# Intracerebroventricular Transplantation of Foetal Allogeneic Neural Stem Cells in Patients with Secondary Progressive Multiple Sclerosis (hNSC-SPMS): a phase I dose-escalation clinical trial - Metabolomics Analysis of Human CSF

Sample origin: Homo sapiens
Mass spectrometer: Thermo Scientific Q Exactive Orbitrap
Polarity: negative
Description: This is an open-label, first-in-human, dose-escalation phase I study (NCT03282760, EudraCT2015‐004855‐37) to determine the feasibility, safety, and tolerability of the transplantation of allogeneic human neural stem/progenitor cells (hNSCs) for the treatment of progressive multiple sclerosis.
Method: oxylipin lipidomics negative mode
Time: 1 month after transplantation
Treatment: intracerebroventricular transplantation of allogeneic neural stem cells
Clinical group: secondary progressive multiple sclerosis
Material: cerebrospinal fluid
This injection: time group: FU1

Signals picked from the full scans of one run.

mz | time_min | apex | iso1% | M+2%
395.2203 | 5.51 | 5.0e4 | - | -
749.0769 | 5.51 | 3.3e4 | 65 | 41
238.9314 | 5.51 | 3.0e4 | - | -
557.4789 | 5.51 | 2.7e4 | - | -
785.0540 | 5.51 | 2.4e4 | 80 | 89
269.0340 | 5.51 | 2.2e4 | - | -
659.0273 | 5.52 | 1.8e5 | 61 | 47
731.0670 | 5.52 | 1.2e5 | 74 | 59
323.2206 | 5.52 | 1.2e5 | 19 | -
585.5105 | 5.52 | 1.0e5 | 39 | -
299.2591 | 5.52 | 7.3e4 | - | -
351.2518 | 5.52 | 6.4e4 | 22 | -
474.1922 | 5.52 | 6.1e4 | 29 | -
613.5418 | 5.52 | 5.9e4 | 45 | -
281.2488 | 5.52 | 5.3e4 | - | -
475.1602 | 5.52 | 4.5e4 | - | -
643.0860 | 5.52 | 4.1e4 | 63 | -
429.1953 | 5.52 | 3.7e4 | - | -
470.1978 | 5.52 | 3.6e4 | - | -
472.1607 | 5.52 | 3.4e4 | - | -
504.1507 | 5.52 | 3.3e4 | - | -
667.5340 | 5.52 | 2.8e4 | - | -
411.1957 | 5.52 | 2.7e4 | - | -
501.1518 | 5.52 | 2.6e4 | - | -
491.3595 | 5.52 | 2.4e4 | - | -
391.2083 | 5.52 | 2.4e4 | - | -
407.1875 | 5.52 | 2.2e4 | - | -
473.2824 | 5.53 | 1.5e5 | 35 | -
248.9602 | 5.53 | 8.9e4 | - | -
192.9281 | 5.53 | 3.4e4 | - | -
218.9821 | 5.53 | 3.1e4 | - | -
469.1620 | 5.53 | 2.6e4 | - | -
352.2860 | 5.53 | 2.9e4 | - | -
443.3019 | 5.53 | 2.7e4 | - | -
297.2437 | 5.54 | 1.4e5 | 19 | -
655.0687 | 5.54 | 7.1e4 | 59 | 40
223.3757 | 5.54 | 4.4e4 | - | -
717.4440 | 5.54 | 4.0e4 | 57 | -
134.8935 | 5.54 | 3.0e4 | - | -
431.0327 | 5.54 | 2.2e5 | 36 | 24
649.0548 | 5.54 | 1.0e5 | 57 | 73
659.0826 | 5.54 | 4.4e4 | 67 | -
583.0277 | 5.54 | 3.6e4 | - | -
222.6792 | 5.54 | 3.1e4 | - | -
283.9943 | 5.54 | 2.7e4 | - | -
164.8946 | 5.54 | 2.5e4 | - | -
523.0268 | 5.54 | 2.4e4 | - | -
238.6723 | 5.54 | 2.2e4 | - | -
373.0632 | 5.55 | 3.5e5 | 23 | 7
497.0930 | 5.55 | 1.8e5 | 37 | 53
282.9949 | 5.55 | 1.4e5 | - | -
302.0223 | 5.55 | 5.9e4 | - | -
303.0200 | 5.55 | 2.6e4 | - | -
585.1160 | 5.55 | 2.4e4 | - | -
561.0545 | 5.56 | 4.5e4 | - | -
490.9962 | 5.56 | 3.4e5 | 48 | 27
557.0597 | 5.56 | 3.0e5 | 45 | 60
739.0877 | 5.56 | 2.4e5 | 59 | 44
785.0927 | 5.56 | 1.2e5 | 68 | 47
723.1277 | 5.56 | 1.2e5 | 56 | 38
649.0354 | 5.56 | 9.7e4 | 50 | 35
387.0974 | 5.56 | 8.6e4 | 32 | -
722.1303 | 5.56 | 8.2e4 | - | -
775.1475 | 5.56 | 5.9e4 | 65 | 54
740.1218 | 5.56 | 2.8e4 | - | -
770.1330 | 5.56 | 2.6e4 | 76 | -
741.1208 | 5.56 | 2.5e4 | - | -
654.0898 | 5.56 | 2.4e4 | - | -
757.1316 | 5.56 | 2.4e4 | - | -
734.0961 | 5.57 | 2.3e5 | 52 | 47
457.3173 | 5.57 | 8.6e4 | - | -
755.1336 | 5.57 | 6.4e4 | - | -
641.1072 | 5.57 | 5.0e4 | 49 | 41
775.1842 | 5.57 | 4.7e4 | 60 | 55
163.0605 | 5.57 | 4.4e4 | - | -
748.1463 | 5.57 | 4.4e4 | 61 | 48
627.0560 | 5.57 | 4.3e4 | 46 | -
525.0793 | 5.57 | 3.9e4 | - | -
589.0706 | 5.57 | 3.0e4 | - | -
393.1720 | 5.57 | 2.7e4 | - | -
584.0789 | 5.57 | 2.3e4 | - | -
565.0163 | 5.57 | 2.2e4 | - | -
611.1150 | 5.57 | 8.3e4 | 53 | 30
759.1147 | 5.57 | 7.5e4 | 73 | -
747.1176 | 5.57 | 5.0e4 | - | -
729.0864 | 5.58 | 4.6e4 | 44 | -
473.3057 | 5.58 | 3.1e4 | - | -
313.1648 | 5.58 | 2.2e4 | - | -
657.0470 | 5.59 | 1.3e5 | 59 | 35
463.2341 | 5.59 | 8.0e4 | - | -
127.0369 | 5.59 | 3.0e4 | - | -
625.1303 | 5.59 | 2.7e4 | - | -
471.1597 | 5.59 | 2.5e4 | - | -
160.9728 | 5.59 | 2.4e4 | - | -
147.0652 | 5.59 | 2.3e4 | - | -
523.0618 | 5.59 | 1.0e5 | 47 | -
302.9850 | 5.59 | 9.9e4 | - | -
507.1491 | 5.59 | 9.2e4 | - | -
429.1952 | 5.59 | 8.8e4 | - | -
627.1467 | 5.59 | 8.7e4 | - | -
583.1190 | 5.59 | 7.8e4 | 40 | -
242.1760 | 5.59 | 6.5e4 | - | -
515.0518 | 5.59 | 6.0e4 | - | -
628.1474 | 5.59 | 5.8e4 | 65 | -
227.1650 | 5.59 | 5.0e4 | - | -
397.2361 | 5.59 | 4.8e4 | - | -
474.1611 | 5.59 | 4.1e4 | - | -
666.5370 | 5.59 | 2.6e4 | - | -
490.2809 | 5.59 | 2.4e4 | - | -
375.0245 | 5.60 | 3.0e5 | 27 | 17
139.0059 | 5.60 | 1.6e5 | - | -
269.2124 | 5.60 | 1.6e5 | 20 | -
407.2652 | 5.60 | 1.4e5 | 22 | -
509.0100 | 5.60 | 1.3e5 | 37 | 32
573.0900 | 5.60 | 1.2e5 | 54 | 65
421.0302 | 5.60 | 1.1e5 | - | -
451.0581 | 5.60 | 9.8e4 | - | -
171.1018 | 5.60 | 8.4e4 | - | -
227.2013 | 5.60 | 8.0e4 | - | -
470.1980 | 5.60 | 8.0e4 | - | -
505.1496 | 5.60 | 6.6e4 | - | -
185.1176 | 5.60 | 6.4e4 | - | -
519.1036 | 5.60 | 6.4e4 | 54 | -
199.1333 | 5.60 | 5.9e4 | - | -
345.0319 | 5.60 | 5.7e4 | - | -
668.5369 | 5.60 | 4.4e4 | - | -
383.1023 | 5.60 | 4.4e4 | - | -
285.2073 | 5.60 | 4.1e4 | - | -
230.9452 | 5.60 | 3.8e4 | - | -
538.1848 | 5.60 | 3.5e4 | - | -
586.5137 | 5.60 | 3.4e4 | - | -
512.2371 | 5.60 | 3.3e4 | - | -
477.1621 | 5.60 | 2.6e4 | - | -
313.2387 | 5.60 | 2.6e4 | - | -
473.1597 | 5.60 | 5.0e4 | - | -
159.8929 | 5.60 | 3.8e4 | - | -
133.0494 | 5.60 | 3.0e4 | - | -
323.2204 | 5.61 | 1.5e5 | - | -
725.0877 | 5.61 | 9.3e4 | - | -
112.9842 | 5.61 | 3.2e5 | - | -
303.2330 | 5.61 | 2.8e5 | - | -
253.2172 | 5.61 | 2.6e5 | - | -
281.2487 | 5.61 | 8.1e4 | - | -
281.0159 | 5.62 | 2.2e5 | - | -
115.4046 | 5.62 | 1.9e5 | - | -
537.4169 | 5.62 | 1.7e5 | - | -
145.0495 | 5.62 | 1.1e5 | - | -
241.2170 | 5.62 | 1.1e5 | - | -
393.0701 | 5.62 | 2.6e5 | - | -
431.1230 | 5.62 | 2.5e5 | - | -
120.8254 | 5.62 | 2.1e5 | - | -
635.0549 | 5.62 | 1.9e5 | - | -
208.9754 | 5.62 | 1.6e5 | - | -
226.9864 | 5.62 | 1.5e5 | - | -
643.0851 | 5.62 | 1.5e5 | - | -
659.0261 | 5.62 | 1.2e5 | - | -
120.9595 | 5.62 | 1.0e5 | - | -
120.9417 | 5.62 | 8.6e4 | - | -
355.0342 | 5.62 | 8.1e4 | - | -
117.9274 | 5.62 | 7.5e4 | - | -
339.0023 | 5.63 | 3.4e5 | - | -
537.1333 | 5.63 | 3.2e5 | 47 | -
633.0571 | 5.63 | 3.2e5 | - | -
639.1274 | 5.63 | 2.8e5 | 55 | -
634.0574 | 5.63 | 2.5e5 | - | -
653.0895 | 5.63 | 2.5e5 | 67 | -
550.1312 | 5.63 | 2.4e5 | - | -
338.9881 | 5.63 | 1.6e5 | - | -
555.1447 | 5.63 | 1.4e5 | - | -
377.0028 | 5.63 | 1.1e5 | - | -
360.0844 | 5.63 | 8.7e4 | - | -
505.9415 | 5.64 | 3.2e5 | - | -
549.1306 | 5.64 | 2.9e5 | - | -
460.8439 | 5.64 | 1.6e5 | - | -
372.0507 | 5.64 | 1.0e5 | - | -
351.2515 | 5.64 | 9.3e4 | - | -
529.1036 | 5.64 | 2.2e5 | - | -
554.1445 | 5.64 | 1.9e5 | - | -
225.0071 | 5.64 | 1.2e5 | - | -
449.0443 | 5.66 | 2.6e5 | 42 | 38
537.0777 | 5.66 | 1.7e5 | - | -
525.0773 | 5.66 | 1.6e5 | - | -
477.0731 | 5.66 | 9.2e4 | - | -
301.0057 | 5.66 | 7.6e4 | - | -
448.0829 | 5.67 | 8.2e4 | - | -
340.0010 | 5.67 | 5.5e4 | - | -
197.8072 | 5.67 | 5.5e4 | - | -
734.0953 | 5.68 | 3.2e5 | 55 | -
367.2642 | 5.68 | 1.3e5 | - | -
583.0280 | 5.68 | 1.3e5 | - | -
711.0753 | 5.68 | 1.2e5 | - | -
418.9603 | 5.68 | 9.8e4 | - | -
195.0144 | 5.68 | 8.7e4 | - | -
180.8587 | 5.68 | 6.0e4 | - | -
116.9272 | 5.68 | 3.0e5 | - | -
167.0192 | 5.68 | 2.5e5 | - | -
490.9979 | 5.68 | 1.9e5 | - | -
301.0411 | 5.68 | 1.7e5 | - | -
717.1056 | 5.68 | 1.4e5 | - | -
718.1060 | 5.68 | 1.2e5 | 50 | -
